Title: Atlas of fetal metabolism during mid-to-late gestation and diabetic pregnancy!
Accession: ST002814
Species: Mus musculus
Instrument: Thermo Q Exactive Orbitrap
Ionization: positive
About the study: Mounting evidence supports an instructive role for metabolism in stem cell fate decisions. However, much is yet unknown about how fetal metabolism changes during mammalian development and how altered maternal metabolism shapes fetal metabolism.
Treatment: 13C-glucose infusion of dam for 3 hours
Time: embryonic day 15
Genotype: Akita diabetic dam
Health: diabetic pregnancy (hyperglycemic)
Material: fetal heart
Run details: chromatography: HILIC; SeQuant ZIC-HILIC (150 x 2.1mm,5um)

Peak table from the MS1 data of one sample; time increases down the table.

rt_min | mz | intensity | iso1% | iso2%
15.83 | 844.7743 | 1.8e4 | - | -
15.83 | 948.7655 | 1.8e4 | - | -
15.83 | 717.3304 | 1.7e4 | 112 | -
15.83 | 759.3212 | 1.7e4 | 61 | -
15.83 | 623.8281 | 1.7e4 | - | -
15.83 | 804.7577 | 1.7e4 | - | -
15.83 | 990.7571 | 1.6e4 | - | -
15.83 | 581.8370 | 1.6e4 | - | -
15.83 | 665.8193 | 1.6e4 | - | -
15.83 | 801.3125 | 1.6e4 | 108 | -
15.83 | 843.3038 | 1.5e4 | - | -
15.83 | 875.7752 | 1.5e4 | - | -
15.83 | 707.8105 | 1.5e4 | - | -
15.83 | 517.8646 | 1.5e4 | - | -
15.83 | 658.7743 | 1.5e4 | - | -
15.83 | 728.3208 | 1.4e4 | - | -
15.83 | 592.8016 | 1.4e4 | - | -
15.83 | 633.3479 | 1.4e4 | - | -
15.83 | 915.7951 | 1.4e4 | - | -
15.83 | 917.7658 | 1.4e4 | - | -
15.83 | 770.3125 | 1.2e4 | - | -
15.83 | 706.3388 | 1.1e4 | - | -
15.83 | 591.3573 | 1.1e4 | - | -
15.83 | 927.2858 | 1.1e4 | - | -
15.83 | 539.8463 | 1.1e4 | - | -
15.83 | 168.9374 | 1.0e4 | - | -
15.83 | 854.2943 | 1.0e4 | - | -
15.83 | 506.8734 | 1.0e4 | - | -
15.83 | 686.3298 | 9.9e3 | - | -
15.83 | 398.8847 | 9.5e3 | - | -
15.83 | 537.8733 | 9.3e3 | - | -
15.83 | 622.3571 | 8.9e3 | - | -
15.83 | 70.3158 | 8.6e3 | - | -
15.83 | 718.8009 | 8.4e3 | - | -
15.83 | 79.6471 | 8.2e3 | - | -
15.88 | 610.8648 | 1.0e5 | 9 | -
15.88 | 758.8202 | 7.7e4 | 14 | -
15.88 | 738.8106 | 7.6e4 | 13 | -
15.88 | 778.8293 | 6.1e4 | - | -
15.88 | 727.8197 | 5.7e4 | - | -
15.88 | 906.7756 | 5.7e4 | - | -
15.88 | 822.7933 | 5.6e4 | - | -
15.88 | 643.8374 | 5.1e4 | - | -
15.88 | 614.8110 | 4.7e4 | - | -
15.88 | 530.8289 | 4.1e4 | - | -
15.88 | 559.8554 | 3.3e4 | - | -
15.88 | 862.8128 | 2.5e4 | - | -
15.88 | 979.7677 | 2.4e4 | - | -
15.88 | 873.8039 | 2.0e4 | - | -
15.88 | 720.7753 | 2.0e4 | - | -
15.88 | 928.7573 | 1.8e4 | - | -
15.88 | 755.8155 | 1.7e4 | - | -
15.88 | 945.7632 | 1.6e4 | - | -
15.88 | 812.3033 | 1.2e4 | - | -
15.88 | 749.8021 | 1.1e4 | - | -
15.88 | 405.1990 | 1.0e4 | - | -
15.88 | 634.8199 | 1.0e4 | - | -
15.88 | 987.7527 | 8.9e3 | - | -
15.94 | 402.8819 | 2.1e5 | 5 | -
15.94 | 698.7933 | 5.0e4 | - | -
15.94 | 358.8924 | 4.2e4 | - | -
15.94 | 128.9141 | 3.8e4 | - | -
15.94 | 168.9383 | 2.3e4 | - | -
15.94 | 934.7722 | 2.2e4 | - | -
15.94 | 797.8066 | 1.5e4 | - | -
15.94 | 872.7714 | 1.4e4 | - | -
15.94 | 830.7794 | 1.4e4 | - | -
15.94 | 881.7895 | 1.0e4 | - | -
15.94 | 587.8511 | 9.7e3 | - | -
15.94 | 314.9022 | 6.9e3 | - | -
16.00 | 212.9356 | 2.4e5 | - | -
16.00 | 252.9280 | 1.8e5 | - | -
16.00 | 464.8823 | 1.4e5 | - | -
16.00 | 442.9002 | 7.0e4 | - | -
16.00 | 208.9384 | 5.7e4 | - | -
16.00 | 105.0426 | 4.5e4 | - | -
16.00 | 724.8154 | 4.1e4 | - | -
16.00 | 808.7981 | 3.9e4 | - | -
16.00 | 766.8069 | 3.6e4 | - | -
16.00 | 640.8333 | 3.6e4 | - | -
16.00 | 682.8243 | 3.5e4 | - | -
16.00 | 850.7895 | 3.5e4 | - | -
16.00 | 777.7976 | 3.2e4 | - | -
16.00 | 735.8063 | 3.1e4 | - | -
16.00 | 651.8243 | 2.8e4 | - | -
16.00 | 713.8244 | 2.7e4 | - | -
16.00 | 861.7802 | 2.6e4 | - | -
16.00 | 671.8334 | 2.6e4 | - | -
16.00 | 892.7800 | 2.5e4 | - | -
16.00 | 693.8150 | 2.5e4 | - | -
16.00 | 629.8422 | 2.4e4 | - | -
16.00 | 609.8331 | 2.3e4 | - | -
16.00 | 598.8421 | 2.3e4 | - | -
16.00 | 72.0814 | 2.2e4 | - | -
16.00 | 819.7888 | 2.2e4 | - | -
16.00 | 903.7717 | 2.2e4 | - | -
16.00 | 704.8063 | 1.9e4 | - | -
16.00 | 104.0086 | 1.8e4 | - | -
16.00 | 976.7623 | 1.8e4 | - | -
16.00 | 746.7963 | 1.7e4 | - | -
16.00 | 571.8495 | 9.9e3 | - | -
16.00 | 631.8141 | 9.6e3 | - | -
16.06 | 128.9379 | 7.6e4 | - | -
16.06 | 732.8028 | 7.1e4 | - | -
16.06 | 816.7851 | 6.7e4 | - | -
16.06 | 128.9484 | 5.3e4 | - | -
16.06 | 128.9922 | 4.2e4 | - | -
16.06 | 900.7678 | 4.1e4 | - | -
16.06 | 147.9979 | 3.8e4 | - | -
16.06 | 168.9213 | 3.0e4 | - | -
16.06 | 690.8112 | 2.9e4 | - | -
16.06 | 754.7848 | 2.8e4 | - | -
16.06 | 128.9470 | 2.3e4 | - | -
16.06 | 838.7670 | 2.3e4 | - | -
16.06 | 984.7512 | 2.3e4 | - | -
16.06 | 922.7498 | 2.0e4 | - | -
16.06 | 662.8153 | 1.6e4 | - | -
16.06 | 169.0043 | 1.5e4 | - | -
16.06 | 186.9564 | 1.5e4 | - | -
16.06 | 567.8417 | 1.3e4 | - | -
16.06 | 839.7987 | 1.2e4 | - | -
16.06 | 950.7411 | 1.0e4 | - | -
16.06 | 86.0605 | 7.8e3 | - | -
16.12 | 334.8734 | 2.2e5 | - | -
16.12 | 396.8739 | 1.4e5 | - | -
16.12 | 542.8566 | 1.4e5 | - | -
16.12 | 356.8553 | 1.3e5 | - | -
16.12 | 648.8206 | 8.5e4 | - | -
16.12 | 564.8385 | 7.9e4 | - | -
16.12 | 418.8558 | 7.4e4 | - | -
16.12 | 396.8479 | 6.7e4 | - | -
16.12 | 502.8380 | 6.4e4 | - | -
16.12 | 480.8562 | 5.9e4 | - | -
16.12 | 586.8203 | 5.1e4 | - | -
16.12 | 670.8025 | 4.9e4 | - | -
16.12 | 462.8196 | 4.4e4 | - | -
16.12 | 440.8378 | 4.3e4 | - | -
16.12 | 626.8386 | 4.2e4 | - | -
16.12 | 710.8206 | 4.0e4 | - | -
16.12 | 128.9708 | 3.5e4 | - | -
16.12 | 524.8200 | 3.2e4 | - | -
16.12 | 692.7845 | 2.8e4 | - | -
16.12 | 608.8016 | 2.5e4 | - | -
16.12 | 794.8033 | 2.5e4 | - | -
16.12 | 714.7678 | 2.3e4 | - | -
16.12 | 568.7840 | 2.2e4 | - | -
16.12 | 630.7858 | 2.1e4 | - | -
16.12 | 292.8816 | 2.1e4 | - | -
16.12 | 866.7626 | 1.9e4 | - | -
16.12 | 546.8026 | 1.8e4 | - | -
16.12 | 502.8121 | 1.6e4 | - | -
16.12 | 652.7624 | 1.1e4 | - | -
16.12 | 84.9117 | 9.8e3 | - | -
16.12 | 82.0268 | 7.6e3 | - | -
16.18 | 228.9095 | 1.9e5 | - | -
16.18 | 290.9096 | 1.5e5 | - | -
16.18 | 374.8919 | 9.9e4 | - | -
16.18 | 268.9018 | 9.1e4 | - | -
16.18 | 664.7945 | 5.6e4 | - | -
16.18 | 144.9452 | 5.2e4 | - | -
16.18 | 748.7766 | 4.8e4 | - | -
16.18 | 458.8742 | 4.6e4 | - | -
16.18 | 224.9123 | 4.0e4 | - | -
16.18 | 144.9209 | 4.0e4 | - | -
16.18 | 686.7758 | 3.4e4 | - | -
16.18 | 478.7938 | 3.3e4 | - | -
16.18 | 642.8122 | 3.2e4 | - | -
16.18 | 602.7941 | 2.8e4 | - | -
16.18 | 726.7937 | 2.5e4 | - | -
16.18 | 144.9735 | 2.4e4 | - | -
16.18 | 144.9195 | 1.9e4 | - | -
16.18 | 798.7505 | 1.8e4 | - | -
16.18 | 540.7942 | 1.8e4 | - | -
16.18 | 230.9077 | 1.7e4 | - | -
16.18 | 336.8708 | 1.6e4 | - | -
16.18 | 730.7423 | 1.5e4 | - | -
16.18 | 562.7789 | 1.3e4 | - | -
16.18 | 810.7756 | 1.3e4 | - | -
16.23 | 306.8576 | 1.7e5 | - | -
16.23 | 350.8474 | 1.4e5 | - | -
16.23 | 558.8305 | 9.9e4 | - | -
16.23 | 412.8477 | 9.8e4 | - | -
16.23 | 372.8293 | 7.1e4 | - | -
16.23 | 580.8123 | 5.8e4 | - | -
16.23 | 680.7683 | 4.8e4 | - | -
16.23 | 412.8220 | 4.5e4 | - | -
16.23 | 496.8301 | 4.4e4 | - | -
16.23 | 434.8297 | 4.4e4 | - | -
16.23 | 764.7503 | 4.1e4 | - | -
16.23 | 474.8481 | 3.8e4 | - | -
16.23 | 518.8122 | 3.4e4 | - | -
16.23 | 456.8120 | 3.2e4 | - | -
16.23 | 330.8630 | 2.9e4 | - | -
16.23 | 848.7319 | 2.8e4 | - | -
16.23 | 308.8557 | 2.5e4 | - | -
16.23 | 742.7677 | 2.2e4 | - | -
16.23 | 352.8450 | 2.0e4 | - | -
16.23 | 414.8454 | 1.4e4 | - | -
16.23 | 640.7496 | 1.3e4 | - | -
16.23 | 374.8270 | 9.9e3 | - | -
